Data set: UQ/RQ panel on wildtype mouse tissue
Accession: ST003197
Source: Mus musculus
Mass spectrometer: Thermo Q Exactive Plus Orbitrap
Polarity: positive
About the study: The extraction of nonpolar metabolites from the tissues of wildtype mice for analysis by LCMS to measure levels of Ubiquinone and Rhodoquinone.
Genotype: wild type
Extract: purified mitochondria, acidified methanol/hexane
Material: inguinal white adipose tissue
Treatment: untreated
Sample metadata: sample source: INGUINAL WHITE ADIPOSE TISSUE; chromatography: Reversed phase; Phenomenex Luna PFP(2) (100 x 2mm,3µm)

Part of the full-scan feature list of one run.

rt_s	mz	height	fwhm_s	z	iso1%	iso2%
407	644.5	4.4e4	10	-	-	-
407	766.5	3.8e4	7	1	58	-
407	910.7	2.9e4	12	-	-	-
407	704.5	2.2e4	12	-	-	-
407	639.4	2.1e4	13	-	-	-
407	610.2	1.9e4	5	-	-	-
407	629.5	1.6e4	6	-	-	-
408	947.7	6.2e4	25	1	68	-
408	927.8	4.7e4	8	-	-	-
408	688.5	3.8e4	22	-	-	-
409	928.8	7.0e4	8	1	60	-
409	983.9	1.4e4	8	-	-	-
409	621.4	4.3e4	121	-	-	-
409	883.8	2.1e4	15	-	-	-
409	760.6	1.5e4	2	-	-	-
412	672.5	4.1e4	4	1	43	-
412	640.6	2.1e4	7	-	-	-
412	613.5	1.8e4	4	-	-	-
412	600.5	3.6e4	28	-	-	-
412	716.6	2.6e4	5	-	-	-
412	698.6	1.4e4	3	-	-	-
413	822.8	4.6e4	3	-	-	-
413	667.6	2.6e4	3	-	-	-
413	767.6	1.9e4	3	-	-	-
413	694.6	1.8e4	5	-	-	-
414	938.7	3.6e4	4	-	-	-
414	823.8	4.0e4	4	-	-	-
414	828.7	3.6e4	3	-	-	-
414	700.5	1.7e4	7	-	-	-
415	766.5	3.8e4	12	-	-	-
415	672.5	3.5e4	38	-	-	-
415	716.6	2.4e4	2	-	-	-
415	744.6	1.6e4	6	-	-	-
415	656.5	1.6e4	24	1	61	-
415	674.5	1.6e4	7	-	-	-
415	697.7	6.4e4	6	1	22	-
415	667.6	5.2e4	3	-	-	-
415	644.5	4.5e4	6	-	-	-
415	628.5	4.5e4	22	-	-	-
415	604.5	3.2e4	6	-	-	-
415	652.6	1.6e4	7	-	-	-
416	702.5	3.2e4	14	-	-	-
416	648.5	1.6e4	47	-	-	-
417	659.5	1.5e4	20	-	-	-
417	683.6	1.4e4	4	-	-	-
417	613.6	2.7e4	13	-	-	-
417	716.5	2.5e4	2	-	-	-
417	651.4	1.4e4	16	-	-	-
418	822.8	9.6e4	9	1	56	16
418	937.7	6.5e4	23	1	69	-
418	844.7	4.6e4	10	-	-	-
418	688.5	3.0e4	4	-	-	-
418	611.6	1.4e4	4	-	-	-
419	829.7	2.1e4	8	-	-	-
419	744.6	1.6e4	15	-	-	-
419	618.6	1.5e4	5	-	-	-
419	683.6	1.5e4	4	-	-	-
420	843.7	8.6e4	10	-	-	-
420	697.7	8.0e4	6	1	26	-
420	716.6	2.3e4	7	-	-	-
420	845.7	2.2e4	7	1	39	-
420	634.5	5.9e4	4	-	-	-
420	652.6	2.0e4	4	1	42	-
421	915.7	2.7e4	8	1	54	-
421	610.2	2.4e4	12	-	-	-
421	632.6	2.0e4	27	-	-	-
421	629.5	1.8e4	10	-	-	-
421	700.6	1.6e4	6	-	-	-
421	647.5	1.6e4	12	-	-	-
422	644.5	4.0e4	5	-	-	-
422	943.7	2.1e4	12	-	-	-
422	631.6	1.9e4	12	-	-	-
422	611.6	1.8e4	5	-	-	-
422	704.5	1.7e4	8	-	-	-
422	612.6	6.4e4	8	-	-	-
423	688.5	3.1e4	9	-	-	-
423	846.7	1.3e4	4	-	-	-
423	668.6	5.4e4	11	-	-	-
423	610.6	3.5e4	4	-	-	-
423	903.7	1.9e4	17	-	-	-
424	907.8	2.4e4	6	-	-	-
424	611.2	1.5e4	60	-	-	-
425	910.7	4.6e4	11	-	-	-
425	938.7	3.4e4	3	-	-	-
425	688.5	2.2e4	3	-	-	-
425	617.5	1.9e4	7	-	-	-
425	974.8	1.4e4	14	-	-	-
425	638.6	3.2e4	15	-	-	-
425	604.5	3.1e4	7	-	-	-
425	776.8	2.4e4	4	-	-	-
425	669.6	2.3e4	6	1	33	-
426	626.7	3.0e4	13	-	-	-
426	610.2	2.0e4	2	-	-	-
426	601.5	1.8e4	10	-	-	-
426	611.6	1.8e4	13	-	-	-
427	628.5	4.0e4	7	-	-	-
427	781.7	2.2e4	5	1	68	23
427	890.8	3.1e4	5	-	-	-
427	938.7	2.9e4	10	-	-	-
427	915.8	2.0e4	3	-	-	-
427	738.5	1.5e4	4	-	-	-
427	855.8	1.4e4	4	-	-	-
428	766.5	2.9e4	6	-	-	-
428	914.8	4.6e4	8	1	57	-
428	776.8	2.6e4	7	1	58	-
428	804.8	1.7e4	10	-	-	-
428	927.8	1.6e4	8	1	74	-
428	864.8	1.4e4	6	-	-	-
429	978.7	1.4e4	14	-	-	-
430	703.4	1.6e4	15	-	-	-
430	979.7	1.4e4	15	-	-	-
430	781.7	2.1e4	3	-	-	-
431	916.8	2.8e4	11	-	-	-
431	669.6	1.8e4	6	-	-	-
431	704.5	1.4e4	6	-	-	-
431	935.7	8.6e4	15	1	62	-
431	612.6	7.1e4	5	-	-	-
431	628.5	4.1e4	11	-	-	-
431	610.6	3.9e4	3	-	-	-
431	951.7	3.7e4	10	1	67	-
431	943.7	3.1e4	7	1	55	-
431	626.7	2.8e4	6	-	-	-
431	630.6	2.4e4	13	-	-	-
431	934.7	2.0e4	27	-	-	-
431	819.6	1.7e4	39	1	43	-
431	787.6	1.6e4	6	-	-	-
431	601.5	1.5e4	6	-	-	-
431	775.6	1.4e4	27	-	-	-
431	840.7	1.3e4	5	-	-	-
432	890.8	4.9e4	9	1	28	-
432	702.4	4.2e4	22	1	32	-
432	766.5	3.6e4	9	-	-	-
432	953.7	1.7e4	11	-	-	-
432	700.6	1.7e4	6	-	-	-
432	659.5	1.4e4	14	-	-	-
432	859.7	1.4e4	10	-	-	-
433	688.5	3.0e4	6	-	-	-
433	760.6	1.9e4	18	-	-	-
433	656.5	1.5e4	8	-	-	-
433	915.8	1.4e4	2	-	-	-
434	629.5	1.7e4	7	-	-	-
434	902.8	1.4e4	4	-	-	-
435	610.6	3.3e4	6	-	-	-
435	668.6	4.3e4	11	-	-	-
435	610.2	2.0e4	7	-	-	-
435	738.5	1.4e4	10	-	-	-
436	841.7	4.6e4	8	1	58	-
436	857.7	3.8e4	7	1	59	-
436	836.8	3.1e4	7	1	69	-
436	874.8	5.1e4	3	-	-	-
437	766.5	3.3e4	7	-	-	-
437	717.6	1.4e4	15	-	-	-
438	612.6	5.9e4	10	-	-	-
438	880.8	3.1e4	4	-	-	-
438	938.7	2.0e4	6	-	-	-
438	604.5	4.3e4	6	-	-	-
438	702.5	3.0e4	25	-	-	-
438	631.6	2.7e4	10	-	-	-
438	630.6	2.5e4	5	-	-	-
438	658.5	2.4e4	3	-	-	-
438	669.6	2.0e4	7	-	-	-
438	656.5	1.6e4	7	-	-	-
439	610.6	3.3e4	11	1	52	-
439	943.7	2.2e4	15	-	-	-
439	876.8	5.4e4	4	-	-	-
439	851.7	1.4e4	4	-	-	-
440	930.9	2.6e4	4	-	-	-
441	626.7	3.6e4	5	1	61	-
441	638.6	1.9e4	9	-	-	-
441	632.6	1.5e4	6	-	-	-
441	700.6	1.4e4	6	-	-	-
442	614.6	5.0e4	59	-	-	-
442	610.2	2.2e4	6	-	-	-
442	631.6	2.0e4	9	-	-	-
442	775.6	1.6e4	6	-	-	-
443	716.6	2.5e4	17	-	-	-
443	702.5	2.2e4	12	-	-	-
443	859.7	1.3e4	4	-	-	-
443	904.8	9.7e4	4	1	39	-
444	992.7	2.8e4	11	1	65	-
444	949.8	9.5e4	8	1	67	-
444	612.6	4.6e4	3	-	-	-
444	677.5	2.5e4	21	-	-	-
444	975.8	2.0e4	17	1	76	-
444	627.7	1.9e4	4	-	-	-
445	928.8	8.4e4	7	1	63	-
445	930.9	5.8e4	6	1	51	29
445	965.7	5.0e4	17	-	-	-
445	967.7	3.8e4	18	1	50	-
445	991.7	1.5e4	11	-	-	-
447	612.6	6.1e4	15	1	47	-
447	926.8	5.3e4	12	-	-	-
447	630.6	2.1e4	27	-	-	-
447	652.4	1.8e4	7	-	-	-
447	656.5	1.5e4	14	1	49	-
447	644.5	4.3e4	26	-	-	-
447	628.5	4.2e4	11	1	35	-
447	966.7	3.8e4	18	-	-	-
447	855.7	3.2e4	3	-	-	-
447	716.5	2.9e4	2	-	-	-
447	700.5	1.9e4	4	-	-	-
448	900.7	5.4e4	12	-	-	-
448	688.5	3.3e4	12	-	-	-
448	639.4	1.7e4	12	-	-	-
448	744.6	1.5e4	8	-	-	-
449	620.4	8.0e4	56	-	-	-
449	604.5	6.8e4	4	1	35	-
449	766.5	3.6e4	19	-	-	-
449	600.5	3.3e4	14	-	-	-
449	658.5	2.8e4	9	1	56	-
449	958.9	1.8e4	7	-	-	-
449	687.5	1.4e4	10	-	-	-
450	850.8	5.7e4	4	1	73	-
450	628.5	3.9e4	12	1	37	-
450	901.7	2.0e4	18	-	-	-
450	673.5	1.8e4	38	-	-	-
451	652.4	1.9e4	12	-	-	-
451	653.4	1.6e4	13	-	-	-
452	680.5	8.8e4	6	-	-	-
452	604.5	5.2e4	10	-	-	-
452	915.7	2.4e4	10	-	-	-
452	704.5	1.9e4	30	-	-	-
453	644.5	3.9e4	11	-	-	-
453	716.5	2.6e4	6	-	-	-
453	651.5	2.0e4	20	-	-	-
453	787.6	1.4e4	20	-	-	-
454	939.7	5.3e4	25	-	-	-
454	672.5	3.1e4	9	-	-	-
454	702.4	2.5e4	9	-	-	-
454	852.8	2.4e4	11	-	-	-
455	941.7	3.9e4	24	1	56	-
455	611.6	1.5e4	4	-	-	-
455	632.6	2.0e4	7	-	-	-
455	700.6	1.5e4	10	-	-	-
456	940.7	3.8e4	21	-	-	-
456	668.6	3.6e4	9	1	48	-
456	658.5	2.5e4	23	-	-	-
456	910.7	2.5e4	7	-	-	-
456	613.6	2.4e4	6	-	-	-
456	638.6	2.2e4	9	-	-	-
456	744.6	1.7e4	9	1	54	-
456	697.7	1.4e4	7	-	-	-
457	851.8	8.5e4	9	-	-	-
457	915.7	3.4e4	8	-	-	-
457	688.5	3.0e4	7	-	-	-
457	760.6	1.8e4	25	-	-	-
458	638.6	2.0e4	2	-	-	-
459	738.5	1.4e4	12	-	-	-
460	766.5	3.3e4	4	-	-	-
460	688.5	2.5e4	4	-	-	-
460	668.6	4.7e4	4	-	-	-
460	613.6	2.9e4	5	-	-	-
461	913.7	4.3e4	35	-	-	-
461	610.6	4.1e4	7	1	41	-
461	910.7	3.3e4	13	-	-	-
461	640.6	2.6e4	12	-	-	-
461	943.7	2.5e4	14	-	-	-
461	673.5	1.9e4	18	-	-	-
461	761.6	1.6e4	4	-	-	-
462	601.5	1.8e4	12	-	-	-
462	632.6	1.8e4	9	-	-	-
462	638.6	3.3e4	5	1	37	-
463	672.5	3.2e4	2	-	-	-
463	610.2	1.7e4	9	-	-	-
463	600.5	2.8e4	3	-	-	-
463	631.6	2.7e4	38	-	-	-
463	613.6	2.2e4	5	-	-	-
464	704.5	1.9e4	10	-	-	-
464	774.6	1.7e4	33	-	-	-
465	640.6	3.1e4	6	-	-	-
465	855.8	4.2e4	4	-	-	-
465	610.6	4.1e4	2	-	-	-
465	874.8	3.2e4	19	1	44	-
465	760.7	1.5e4	5	-	-	-
466	766.5	3.3e4	17	-	-	-
466	616.6	2.9e4	17	-	-	-
466	938.7	2.6e4	15	-	-	-
466	632.6	1.8e4	17	-	-	-
466	903.8	1.6e4	2	-	-	-
467	668.6	5.6e4	6	1	40	-
467	628.5	4.1e4	7	-	-	-
467	915.7	2.9e4	10	-	-	-
467	697.7	1.9e4	9	-	-	-
467	880.8	1.8e4	32	-	-	-
467	853.7	1.5e4	5	-	-	-
468	638.6	4.2e4	5	-	-	-
470	882.8	1.9e4	4	-	-	-
470	640.6	3.7e4	10	-	-	-
470	688.5	2.7e4	4	-	-	-
470	916.8	2.5e4	13	1	52	-
470	905.8	1.7e4	11	-	-	-
470	843.7	1.5e4	21	-	-	-
470	656.5	1.4e4	9	-	-	-
471	610.6	3.9e4	6	-	-	-
471	938.7	3.7e4	6	-	-	-
471	876.8	3.6e4	10	-	-	-
471	841.7	2.3e4	36	-	-	-
471	689.5	2.0e4	98	-	-	-
471	639.6	1.9e4	12	-	-	-
471	610.2	1.7e4	7	-	-	-
471	829.6	1.3e4	9	-	-	-
471	668.6	7.3e4	5	1	41	12
471	612.6	6.2e4	7	1	44	-
471	630.6	2.3e4	14	-	-	-
471	775.6	1.5e4	35	-	-	-
472	615.6	6.4e4	24	1	49	-
472	912.7	5.1e4	13	-	-	-
472	628.5	4.4e4	10	1	38	-
472	672.5	3.4e4	11	-	-	-
472	881.8	2.7e4	13	-	-	-
472	667.6	1.9e4	15	-	-	-
473	853.7	1.7e4	12	1	72	-
473	696.7	5.9e4	23	1	49	-
473	890.8	4.7e4	11	1	49	-
473	638.6	4.3e4	10	-	-	-
473	624.6	1.6e4	20	1	31	-
475	666.6	4.4e4	26	1	23	-
475	669.6	2.8e4	2	-	-	-
475	600.5	2.8e4	2	-	-	-
475	641.6	1.8e4	34	-	-	-
476	644.5	3.9e4	20	-	-	-
476	616.6	3.3e4	10	-	-	-
476	604.5	3.3e4	8	-	-	-
477	672.5	3.1e4	5	-	-	-
477	669.6	2.9e4	4	-	-	-
477	702.4	2.6e4	26	1	44	-
478	628.5	3.9e4	8	-	-	-
478	887.7	1.9e4	46	-	-	-
478	610.2	1.4e4	2	-	-	-
479	603.5	9.4e4	3	-	-	-
479	612.6	5.8e4	5	-	-	-
479	610.6	3.9e4	8	-	-	-
479	943.7	2.0e4	9	-	-	-
479	864.8	1.9e4	7	-	-	-
479	892.8	1.4e4	13	-	-	-
479	656.5	1.4e4	2	-	-	-
480	688.5	2.3e4	2	-	-	-
480	640.6	3.2e4	2	-	-	-
480	864.8	1.7e4	3	1	71	-
481	669.6	2.7e4	1	-	-	-
481	716.5	1.9e4	1	-	-	-
481	902.8	1.6e4	3	-	-	-
481	644.5	4.1e4	5	-	-	-
481	638.6	3.8e4	1	-	-	-
481	906.8	1.8e4	2	-	-	-
481	612.6	5.0e4	1	-	-	-
481	943.7	2.2e4	2	-	-	-
481	686.4	3.7e4	72	-	-	-
481	766.5	3.3e4	4	1	56	-
481	669.6	3.1e4	1	1	25	-
481	610.2	1.5e4	2	-	-	-
481	610.6	4.1e4	3	-	-	-
481	878.8	1.9e4	11	-	-	-
481	906.8	1.6e4	1	-	-	-
482	658.5	2.7e4	13	-	-	-
482	688.5	2.8e4	1	-	-	-
482	738.5	1.4e4	2	-	-	-
482	700.6	1.4e4	5	-	-	-
482	702.5	1.9e4	1	-	-	-
482	603.5	9.0e4	1	-	-	-
482	688.5	3.1e4	1	-	-	-
482	611.6	2.0e4	1	-	-	-
482	906.8	1.9e4	1	-	-	-
482	643.5	1.5e4	3	-	-	-
482	615.6	6.9e4	7	1	46	-
482	612.6	5.0e4	2	1	40	-
482	669.6	3.1e4	2	-	-	-
482	938.7	2.0e4	5	-	-	-
483	876.8	2.2e4	1	-	-	-
483	638.6	3.3e4	2	-	-	-
483	613.6	2.5e4	2	-	-	-
484	612.6	5.4e4	1	-	-	-
484	702.4	2.3e4	2	-	-	-
484	861.6	1.8e4	3	-	-	-
484	857.6	1.5e4	1	-	-	-
484	696.6	4.3e4	1	1	59	-
484	610.6	4.2e4	2	-	-	-
484	638.6	2.9e4	1	-	-	-
484	702.5	1.9e4	2	-	-	-
484	890.8	1.4e4	4	-	-	-
484	943.7	2.1e4	1	-	-	-
484	876.8	2.5e4	1	-	-	-
484	601.5	1.7e4	3	1	37	-
484	672.5	3.5e4	1	-	-	-
484	766.5	3.0e4	1	-	-	-
484	902.8	1.8e4	4	-	-	-
485	612.6	5.7e4	1	-	-	-
485	644.5	3.8e4	1	-	-	-
485	616.6	3.3e4	2	-	-	-
485	611.6	2.0e4	3	-	-	-
485	656.5	1.7e4	2	1	53	-
485	776.6	1.4e4	4	-	-	-
485	669.6	2.7e4	2	-	-	-
485	639.6	1.6e4	2	-	-	-
485	604.6	2.5e4	1	-	-	-
485	643.5	1.7e4	10	-	-	-
485	744.6	1.5e4	2	-	-	-
485	902.8	1.4e4	1	-	-	-
485	640.6	3.7e4	2	-	-	-
485	610.2	1.6e4	4	-	-	-
